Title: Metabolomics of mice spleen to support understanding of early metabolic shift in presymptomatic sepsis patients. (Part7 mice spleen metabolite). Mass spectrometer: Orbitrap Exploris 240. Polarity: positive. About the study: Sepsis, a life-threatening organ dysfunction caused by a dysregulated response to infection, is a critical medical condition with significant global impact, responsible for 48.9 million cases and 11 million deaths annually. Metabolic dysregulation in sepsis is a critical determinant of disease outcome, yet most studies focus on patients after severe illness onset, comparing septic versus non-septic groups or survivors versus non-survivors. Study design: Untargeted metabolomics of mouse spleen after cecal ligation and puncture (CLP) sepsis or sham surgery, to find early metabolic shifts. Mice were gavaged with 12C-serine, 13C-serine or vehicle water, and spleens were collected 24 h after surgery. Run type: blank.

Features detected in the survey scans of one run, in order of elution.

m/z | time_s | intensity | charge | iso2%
110.060 | 393 | 2.9e4 | - | -
163.075 | 393 | 2.7e4 | - | -
154.086 | 393 | 2.7e4 | - | -
372.202 | 393 | 4.0e5 | - | -
195.088 | 393 | 2.1e5 | - | -
111.055 | 393 | 4.1e4 | - | -
173.081 | 393 | 3.8e4 | - | -
504.265 | 394 | 1.3e5 | - | -
516.972 | 394 | 1.1e5 | - | -
197.080 | 394 | 6.3e4 | - | -
168.138 | 394 | 4.5e4 | - | -
342.212 | 394 | 3.5e4 | - | -
85.101 | 394 | 3.4e4 | - | -
191.154 | 394 | 3.3e4 | - | -
170.154 | 394 | 2.8e4 | - | -
380.814 | 394 | 2.2e4 | - | -
223.154 | 395 | 2.7e5 | - | -
346.009 | 395 | 2.6e4 | - | -
177.091 | 396 | 8.8e4 | - | -
335.224 | 396 | 6.3e4 | - | -
188.143 | 396 | 3.1e4 | - | -
472.781 | 396 | 2.8e4 | - | -
262.877 | 396 | 2.4e4 | - | -
253.216 | 396 | 2.3e4 | - | -
490.286 | 396 | 3.1e5 | - | -
372.223 | 396 | 2.2e5 | - | -
699.918 | 396 | 1.1e5 | - | -
312.165 | 396 | 8.2e4 | - | -
230.175 | 396 | 7.0e4 | - | -
155.118 | 396 | 4.4e4 | - | -
239.089 | 396 | 2.6e4 | - | -
225.160 | 397 | 2.8e5 | - | -
267.120 | 397 | 3.8e4 | - | -
139.050 | 397 | 2.7e4 | - | -
124.076 | 397 | 2.5e4 | - | -
187.096 | 398 | 2.3e5 | - | -
111.080 | 398 | 1.3e5 | - | -
314.175 | 398 | 1.2e5 | - | -
363.249 | 398 | 1.2e5 | - | -
209.078 | 398 | 6.8e4 | - | -
